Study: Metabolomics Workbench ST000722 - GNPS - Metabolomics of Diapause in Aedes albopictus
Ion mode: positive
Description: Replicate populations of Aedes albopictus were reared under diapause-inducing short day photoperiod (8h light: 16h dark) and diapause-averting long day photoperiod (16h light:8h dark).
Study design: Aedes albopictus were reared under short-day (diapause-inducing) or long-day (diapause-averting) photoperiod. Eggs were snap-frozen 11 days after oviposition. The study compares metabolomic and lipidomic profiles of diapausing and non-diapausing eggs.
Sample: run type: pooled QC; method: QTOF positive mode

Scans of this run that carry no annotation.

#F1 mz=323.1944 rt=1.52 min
-----
81.072 (0.01);
84.082 (0.02);
89.057 (0.01);
91.054 (0.01);
151.101 (0.02);
169.120 (0.03);
211.088 (0.02);
240.074 (0.03);
263.186 (0.06);
263.201 (0.04);
278.107 (0.02);
282.146 (0.07);
287.235 (0.02);
291.202 (0.03);
305.231 (0.04);
306.259 (0.03);
306.280 (0.06);
323.195 (1.00)
-----

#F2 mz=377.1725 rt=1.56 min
-----
59.066 (0.05);
132.080 (0.04);
144.087 (0.06);
159.115 (0.58);
174.127 (0.67);
217.054 (0.04);
256.965 (0.12);
261.039 (0.12);
292.189 (0.06);
295.190 (0.16);
304.901 (0.04);
307.175 (0.10);
309.182 (0.20);
317.181 (1.00);
321.207 (0.04);
332.227 (0.11);
342.273 (0.08)
-----

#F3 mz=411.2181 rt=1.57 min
-----
59.062 (0.18);
293.178 (1.00);
351.124 (0.06);
351.141 (0.11);
351.226 (0.20);
353.200 (0.14);
394.328 (0.10);
411.221 (0.41)
-----

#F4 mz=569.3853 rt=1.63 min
-----
315.168 (0.18);
567.577 (0.01);
569.386 (1.00)
-----

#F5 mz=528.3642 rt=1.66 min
-----
131.008 (0.01);
289.271 (0.01);
339.288 (0.15);
345.297 (0.04);
469.288 (0.28);
528.364 (1.00)
-----

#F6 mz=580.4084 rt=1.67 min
-----
184.073 (0.35);
522.356 (1.00);
580.404 (0.26)
-----

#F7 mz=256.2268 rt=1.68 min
-----
55.058 (0.02);
77.046 (0.04);
84.085 (0.10);
88.042 (0.05);
105.032 (0.12);
154.096 (0.03);
154.977 (0.03);
155.084 (0.03);
163.075 (0.36);
170.083 (0.03);
195.123 (0.03);
214.148 (0.05);
214.164 (0.07);
239.112 (0.02);
239.123 (0.09);
239.137 (0.15);
239.151 (0.02);
256.225 (1.00)
-----

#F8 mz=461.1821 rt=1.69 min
-----
59.065 (0.17);
119.083 (0.16);
147.116 (0.09);
244.993 (0.24);
279.116 (0.09);
281.177 (0.23);
321.018 (0.10);
321.033 (0.10);
335.174 (0.24);
341.123 (0.13);
341.197 (0.27);
377.094 (0.46);
401.266 (0.11);
405.121 (0.58);
405.159 (0.18);
418.244 (0.11);
426.310 (0.11);
433.158 (1.00)
-----

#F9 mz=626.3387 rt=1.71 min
-----
174.127 (0.20);
175.127 (0.03);
175.136 (0.03);
339.287 (0.15);
347.253 (0.16);
348.249 (0.11);
364.147 (0.01);
463.211 (0.10);
480.312 (0.14);
485.259 (0.07);
485.279 (0.08);
488.344 (0.08);
499.273 (0.03);
544.332 (0.34);
566.326 (0.03);
568.332 (0.13);
609.240 (0.05);
626.345 (1.00)
-----

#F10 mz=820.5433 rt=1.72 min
-----
463.214 (0.02);
485.262 (0.09);
502.300 (0.04);
521.445 (0.04);
544.337 (0.51);
547.469 (0.14);
548.474 (0.02);
549.489 (0.36);
549.523 (0.03);
560.304 (0.03);
575.516 (0.03);
577.514 (0.04);
762.562 (0.03);
820.540 (1.00)
-----

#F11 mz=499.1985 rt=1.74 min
-----
184.074 (0.02);
185.080 (0.01);
250.982 (0.02);
339.285 (0.03);
373.962 (0.02);
393.176 (0.02);
438.206 (0.02);
457.150 (0.35);
457.198 (0.04);
481.339 (0.02);
499.198 (1.00)
-----

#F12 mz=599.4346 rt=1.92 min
-----
319.195 (1.00);
599.435 (0.72)
-----

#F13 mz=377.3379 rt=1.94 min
-----
59.063 (0.15);
174.127 (0.05);
217.048 (0.05);
256.961 (0.28);
256.973 (0.07);
261.044 (0.13);
319.192 (1.00);
321.025 (0.05);
336.173 (0.10);
377.341 (0.27)
-----

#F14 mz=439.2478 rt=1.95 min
-----
133.064 (0.04);
135.080 (0.06);
207.102 (0.05);
263.128 (0.06);
319.192 (1.00);
320.197 (0.04);
379.215 (0.24);
439.246 (0.72)
-----

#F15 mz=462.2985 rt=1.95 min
-----
307.189 (0.04);
325.034 (0.02);
325.050 (0.07);
341.010 (0.02);
402.181 (0.03);
402.204 (0.20);
403.132 (0.10);
426.330 (0.05);
427.315 (0.12);
445.220 (0.45);
445.275 (0.05);
462.301 (1.00)
-----

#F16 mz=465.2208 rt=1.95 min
-----
119.086 (0.12);
131.084 (0.09);
165.031 (0.05);
197.073 (0.07);
213.046 (0.06);
213.061 (0.06);
220.124 (0.39);
223.144 (0.11);
225.069 (0.11);
235.149 (1.00);
236.161 (0.08);
237.161 (0.23);
259.010 (0.12);
281.104 (0.10);
299.121 (0.05);
313.136 (0.10);
331.141 (0.46);
392.163 (0.05)
-----

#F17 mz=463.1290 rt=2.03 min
-----
207.030 (0.44);
223.052 (0.09);
223.067 (0.69);
223.081 (0.14);
267.007 (0.25);
281.051 (1.00);
293.185 (0.16);
297.089 (0.34);
342.013 (0.11);
355.071 (0.54);
371.105 (0.41);
410.313 (0.37);
430.097 (0.31);
430.106 (0.13);
445.380 (0.06);
446.201 (0.32);
446.210 (0.13);
463.135 (0.13)
-----

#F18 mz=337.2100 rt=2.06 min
-----
59.062 (1.00);
201.042 (0.04);
337.211 (0.78)
-----

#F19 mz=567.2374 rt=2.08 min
-----
59.062 (0.15);
242.175 (0.01);
473.274 (0.02);
517.385 (0.02);
525.231 (0.03);
526.239 (0.15);
526.281 (0.01);
532.343 (0.02);
549.342 (0.02);
567.237 (1.00)
-----

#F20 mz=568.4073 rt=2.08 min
-----
184.073 (0.12);
510.355 (1.00);
568.408 (0.20)
-----

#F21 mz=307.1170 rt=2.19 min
-----
106.068 (0.01);
107.083 (0.02);
111.046 (0.06);
133.063 (0.24);
134.096 (0.12);
135.081 (0.01);
168.984 (0.04);
178.060 (0.10);
209.153 (0.03);
224.099 (0.06);
224.118 (0.03);
247.133 (0.13);
251.051 (0.03);
289.252 (0.02);
290.189 (0.05);
307.116 (1.00)
-----

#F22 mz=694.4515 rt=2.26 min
-----
184.072 (0.03);
377.196 (0.01);
573.416 (0.02);
574.418 (0.11);
579.532 (0.12);
633.423 (0.01);
634.426 (0.24);
652.444 (0.03);
653.380 (0.01);
694.459 (1.00)
-----

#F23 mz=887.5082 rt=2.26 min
-----
399.310 (1.00);
553.260 (0.07);
631.296 (0.04);
827.464 (0.04);
827.526 (0.21);
846.630 (0.32);
887.520 (0.28)
-----

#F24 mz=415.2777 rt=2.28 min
-----
119.085 (0.06);
295.195 (1.00);
355.214 (0.28);
415.279 (0.34)
-----

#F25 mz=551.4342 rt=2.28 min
-----
119.085 (0.09);
120.088 (0.06);
295.194 (1.00);
534.285 (0.58);
551.435 (0.71)
-----

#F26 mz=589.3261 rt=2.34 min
-----
59.062 (0.11);
311.255 (0.02);
531.276 (0.01);
587.461 (0.01);
587.552 (0.01);
589.327 (1.00)
-----

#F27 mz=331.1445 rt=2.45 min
-----
91.054 (0.11);
92.058 (0.09);
98.984 (0.07);
149.023 (0.13);
150.028 (0.07);
205.097 (0.15);
220.125 (1.00);
225.068 (0.07);
234.143 (0.08);
235.148 (0.83);
236.123 (0.11);
251.146 (0.07);
313.144 (0.07);
313.279 (0.07);
314.140 (0.18);
314.158 (0.10);
314.276 (0.08);
331.146 (0.93)
-----

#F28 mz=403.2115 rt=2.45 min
-----
284.262 (0.05);
321.210 (1.00);
343.200 (0.76);
362.236 (0.16);
403.214 (0.97)
-----

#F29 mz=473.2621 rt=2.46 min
-----
59.063 (0.13);
301.143 (0.01);
413.248 (0.01);
413.277 (0.02);
415.285 (0.01);
473.264 (1.00)
-----

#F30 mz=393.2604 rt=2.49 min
-----
59.062 (0.01);
137.083 (0.01);
149.022 (0.03);
150.027 (0.02);
281.171 (0.01);
310.139 (0.01);
311.253 (0.03);
327.222 (0.02);
327.232 (0.01);
357.297 (0.01);
358.303 (0.12);
374.964 (0.01);
375.258 (0.01);
376.256 (0.02);
376.300 (0.01);
376.314 (0.06);
376.339 (0.01);
393.262 (1.00)
-----

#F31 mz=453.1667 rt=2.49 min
-----
89.060 (0.05);
133.085 (0.06);
134.089 (0.02);
177.110 (0.02);
239.149 (0.24);
240.151 (0.18);
321.217 (0.01);
395.290 (0.01);
435.334 (0.02);
435.377 (0.01);
436.370 (0.15);
453.165 (1.00)
-----

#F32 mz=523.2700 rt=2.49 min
-----
59.063 (0.14);
184.074 (0.06);
185.075 (0.02);
211.094 (0.04);
235.148 (0.03);
331.147 (0.05);
403.212 (0.35);
463.139 (0.06);
463.166 (0.02);
463.221 (0.16);
463.248 (0.04);
463.301 (0.04);
521.724 (0.04);
523.270 (1.00)
-----

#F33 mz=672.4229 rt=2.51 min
-----
489.355 (0.18);
547.014 (0.02);
559.069 (0.03);
589.101 (0.01);
610.321 (0.02);
610.345 (0.01);
611.320 (0.02);
612.327 (0.10);
613.343 (0.24);
655.438 (0.01);
672.422 (1.00)
-----

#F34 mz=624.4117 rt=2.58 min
-----
59.064 (0.22);
184.070 (0.05);
186.082 (0.07);
520.209 (0.11);
607.168 (0.09);
624.419 (1.00)
-----

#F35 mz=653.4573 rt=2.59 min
-----
307.216 (0.82);
387.278 (0.55);
478.801 (0.04);
480.338 (1.00);
560.403 (0.04);
581.248 (0.24);
636.300 (0.08);
637.308 (0.73);
638.415 (0.07);
653.458 (0.76)
-----

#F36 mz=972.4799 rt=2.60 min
-----
581.240 (0.15);
637.304 (1.00);
638.310 (0.13);
654.332 (0.33);
972.480 (0.26)
-----

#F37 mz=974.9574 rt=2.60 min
-----
581.240 (0.12);
637.305 (1.00);
638.309 (0.15);
639.312 (0.05);
654.331 (0.19);
659.287 (0.74);
660.289 (0.07);
966.449 (0.04);
974.956 (0.78)
-----

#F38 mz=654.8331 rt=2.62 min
-----
337.024 (0.05);
393.087 (0.05);
525.181 (0.16);
526.183 (0.04);
581.244 (0.55);
582.247 (0.19);
637.306 (1.00);
638.310 (0.61)
-----

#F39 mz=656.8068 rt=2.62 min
-----
527.189 (0.08);
581.242 (0.12);
582.246 (0.10);
583.250 (0.35);
584.257 (0.04);
637.304 (0.36);
639.313 (1.00);
640.316 (0.17);
654.330 (0.04);
656.810 (0.13)
-----

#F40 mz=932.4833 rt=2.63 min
-----
581.244 (0.11);
637.306 (1.00);
654.332 (0.50);
932.481 (0.13)
-----

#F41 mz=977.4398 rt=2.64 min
-----
659.286 (1.00);
660.290 (0.11);
977.438 (0.76)
-----

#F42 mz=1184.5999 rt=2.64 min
-----
397.201 (0.06);
531.274 (1.00);
548.302 (0.15);
637.307 (0.05);
1184.604 (0.42)
-----

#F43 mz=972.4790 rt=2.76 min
-----
581.244 (0.11);
637.306 (1.00);
638.309 (0.09);
654.334 (0.31);
972.481 (0.31)
-----

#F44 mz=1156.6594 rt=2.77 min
-----
174.127 (0.13);
347.249 (1.00);
520.367 (0.29);
1156.669 (0.98)
-----

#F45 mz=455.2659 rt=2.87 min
-----
305.186 (0.09);
321.211 (1.00);
335.229 (0.06);
395.246 (0.34);
455.271 (0.93)
-----

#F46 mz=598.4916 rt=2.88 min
-----
59.063 (0.06);
89.059 (0.02);
133.085 (0.04);
177.108 (0.02);
269.156 (0.03);
299.300 (0.02);
320.312 (0.02);
325.215 (0.03);
371.231 (0.02);
375.197 (0.02);
431.258 (0.05);
456.118 (0.02);
456.160 (0.02);
538.188 (0.02);
538.289 (0.04);
539.246 (0.05);
581.460 (0.23);
598.488 (1.00)
-----

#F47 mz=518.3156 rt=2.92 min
-----
137.059 (0.28);
159.065 (0.40);
171.101 (0.07);
174.142 (0.05);
199.131 (0.08);
265.256 (0.07);
313.268 (0.05);
321.213 (0.07);
381.299 (1.00);
381.329 (0.07);
441.314 (0.08);
441.331 (0.26);
458.136 (0.06);
459.221 (0.06);
483.235 (0.09);
483.371 (0.42);
501.329 (0.33);
518.313 (0.95)
-----

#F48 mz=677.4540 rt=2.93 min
-----
174.128 (0.25);
347.248 (0.18);
504.337 (0.09);
617.177 (0.04);
677.457 (1.00)
-----

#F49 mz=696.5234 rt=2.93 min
-----
59.062 (0.05);
133.081 (0.02);
309.278 (0.38);
353.310 (0.02);
441.357 (0.02);
553.249 (0.03);
581.231 (0.03);
581.528 (0.03);
581.549 (0.07);
636.279 (0.04);
636.359 (0.03);
637.300 (0.03);
678.461 (0.02);
679.500 (0.09);
696.528 (1.00)
-----

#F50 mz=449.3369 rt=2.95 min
-----
59.062 (0.38);
91.055 (0.02);
449.339 (1.00)
-----

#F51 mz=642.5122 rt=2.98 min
-----
102.125 (0.17);
103.130 (0.10);
111.085 (0.06);
159.081 (0.07);
175.114 (0.06);
177.112 (0.07);
285.158 (0.11);
309.276 (0.07);
311.248 (0.06);
522.372 (0.29);
539.261 (0.15);
582.178 (0.06);
624.544 (0.06);
625.261 (0.27);
625.293 (0.21);
625.323 (0.07);
625.504 (0.18);
642.515 (1.00)
-----

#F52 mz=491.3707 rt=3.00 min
-----
59.063 (0.09);
100.114 (0.04);
133.086 (0.05);
177.113 (0.09);
321.221 (0.10);
362.178 (0.08);
362.192 (0.09);
362.222 (0.05);
418.248 (0.16);
430.276 (0.20);
447.290 (0.25);
448.286 (1.00);
455.275 (0.06);
474.324 (0.40);
482.862 (0.19);
483.368 (0.06)
-----

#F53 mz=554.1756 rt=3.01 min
-----
207.032 (0.08);
223.063 (0.26);
266.997 (0.18);
281.052 (0.19);
297.081 (0.06);
355.070 (0.65);
371.101 (1.00);
420.190 (0.05);
519.138 (0.05);
537.152 (0.10);
537.433 (0.06);
554.174 (0.25)
-----

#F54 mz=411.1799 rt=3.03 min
-----
59.060 (0.30);
128.960 (0.18);
133.064 (1.00);
163.117 (0.20);
191.105 (0.15);
193.195 (0.15);
213.079 (0.08);
323.200 (0.19);
351.287 (0.30)
-----

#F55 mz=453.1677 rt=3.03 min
-----
100.114 (0.03);
175.130 (0.01);
336.334 (0.04);
453.168 (1.00)
-----

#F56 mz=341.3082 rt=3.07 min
-----
59.062 (1.00);
85.067 (0.20);
91.052 (0.08);
95.082 (0.12);
99.009 (0.13);
152.061 (0.09);
167.084 (0.15);
191.186 (0.14);
198.109 (0.10);
251.049 (0.11);
265.059 (0.11);
280.948 (0.26);
281.056 (0.17);
296.296 (0.19);
304.880 (0.09);
309.280 (0.09);
323.218 (0.12);
323.237 (0.21)
-----

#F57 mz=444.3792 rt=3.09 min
-----
59.063 (0.23);
102.128 (0.02);
185.116 (0.04);
310.214 (0.05);
315.251 (0.01);
324.227 (0.04);
324.245 (0.02);
342.232 (0.02);
349.268 (0.02);
363.302 (0.05);
377.243 (0.03);
384.014 (0.01);
384.253 (0.05);
400.164 (0.01);
409.362 (0.03);
426.342 (0.06);
427.376 (0.06);
444.378 (1.00)
-----

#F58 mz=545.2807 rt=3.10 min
-----
183.040 (0.09);
229.002 (0.25);
379.108 (0.10);
435.168 (1.00);
545.280 (0.45)
-----

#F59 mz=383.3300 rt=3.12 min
-----
301.141 (0.24);
323.225 (0.98);
383.330 (1.00)
-----

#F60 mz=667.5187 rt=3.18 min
-----
309.209 (0.21);
323.224 (0.13);
383.246 (0.04);
415.272 (0.01);
607.490 (0.11);
667.517 (1.00)
-----

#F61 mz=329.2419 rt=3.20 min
-----
57.074 (0.01);
80.971 (0.01);
98.984 (0.07);
142.082 (0.01);
174.990 (0.03);
176.984 (0.01);
237.225 (0.01);
253.007 (0.02);
312.256 (0.01);
312.295 (0.04);
312.322 (0.01);
312.339 (0.01);
329.242 (1.00)
-----

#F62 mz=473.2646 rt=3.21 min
-----
59.062 (0.17);
310.211 (0.02);
413.276 (0.07);
420.220 (0.01);
438.388 (0.01);
438.941 (0.01);
455.298 (0.02);
473.266 (1.00)
-----

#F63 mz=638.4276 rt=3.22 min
-----
59.062 (0.11);
339.297 (0.01);
394.070 (0.01);
526.190 (0.01);
527.023 (0.02);
581.250 (0.01);
582.226 (0.02);
582.256 (0.02);
603.077 (0.01);
603.476 (0.02);
603.520 (0.01);
603.554 (0.02);
620.503 (0.02);
621.307 (0.06);
621.344 (0.01);
638.427 (1.00)
-----

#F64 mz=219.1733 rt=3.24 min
-----
98.975 (0.16);
105.074 (0.02);
119.084 (0.02);
120.087 (0.02);
128.064 (0.02);
130.073 (0.02);
131.086 (0.02);
133.099 (0.05);
145.099 (0.01);
159.033 (0.05);
159.083 (0.02);
161.093 (0.02);
161.129 (0.02);
175.147 (0.03);
188.119 (0.02);
202.139 (0.02);
203.141 (0.23);
219.173 (1.00)
-----

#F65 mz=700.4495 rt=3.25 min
-----
133.085 (0.05);
517.382 (0.18);
641.388 (0.34);
659.290 (0.93);
683.527 (0.33);
700.453 (1.00)
-----

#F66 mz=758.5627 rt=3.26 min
-----
184.073 (0.13);
302.141 (0.01);
367.282 (0.01);
413.269 (0.10);
414.225 (0.01);
414.271 (0.11);
573.479 (0.01);
617.481 (0.01);
740.493 (0.01);
741.402 (0.01);
756.138 (0.01);
758.570 (1.00)
-----

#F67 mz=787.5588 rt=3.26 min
-----
309.210 (0.10);
383.243 (0.04);
401.263 (0.03);
443.267 (0.53);
635.494 (0.05);
653.501 (0.05);
667.511 (0.05);
727.541 (0.23);
787.563 (1.00)
-----

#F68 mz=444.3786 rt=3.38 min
-----
59.063 (1.00);
71.088 (0.12);
105.031 (0.14);
185.113 (0.32);
212.095 (0.45);
212.104 (0.14);
234.188 (0.14);
310.222 (0.13);
311.285 (0.20);
311.301 (0.43);
318.125 (0.17);
324.229 (0.30);
363.293 (0.19);
384.251 (0.14);
409.373 (0.18);
427.278 (0.21);
427.359 (0.26);
427.375 (0.32)
-----

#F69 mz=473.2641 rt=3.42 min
-----
59.062 (0.15);
88.112 (0.01);
301.137 (0.03);
413.267 (0.17);
455.360 (0.01);
473.263 (1.00)
-----

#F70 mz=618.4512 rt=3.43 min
-----
88.112 (0.20);
272.199 (0.07);
387.278 (0.96);
531.274 (0.08);
560.400 (1.00);
562.248 (0.09);
583.417 (0.04);
600.445 (0.09);
618.446 (0.32)
-----

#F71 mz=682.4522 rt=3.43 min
-----
59.062 (0.06);
119.085 (0.03);
133.067 (0.01);
353.182 (0.01);
353.210 (0.02);
397.198 (0.01);
531.271 (0.08);
545.261 (0.01);
581.297 (0.01);
608.264 (0.03);
622.401 (0.03);
629.515 (0.02);
637.312 (0.04);
637.337 (0.12);
665.337 (0.09);
665.452 (0.05);
673.991 (0.02);
682.456 (1.00)
-----

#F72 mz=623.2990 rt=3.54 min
-----
59.062 (0.05);
149.024 (0.01);
233.079 (0.02);
327.083 (0.01);
519.306 (0.02);
563.269 (0.01);
605.242 (0.02);
623.299 (1.00)
-----

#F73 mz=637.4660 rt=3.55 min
-----
88.112 (0.01);
89.062 (0.02);
133.085 (0.04);
177.111 (0.02);
221.136 (0.02);
341.334 (0.01);
353.186 (0.02);
353.216 (0.01);
385.365 (0.02);
449.146 (0.02);
496.399 (0.02);
525.183 (0.06);
542.050 (0.01);
581.251 (0.16);
581.286 (0.04);
628.961 (0.13);
629.447 (0.03);
637.467 (1.00)
-----

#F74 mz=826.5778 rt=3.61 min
-----
307.216 (0.20);
387.279 (0.24);
436.349 (0.01);
480.337 (0.33);
531.269 (0.03);
560.399 (0.27);
653.455 (0.05);
811.560 (0.02);
826.578 (1.00)
-----
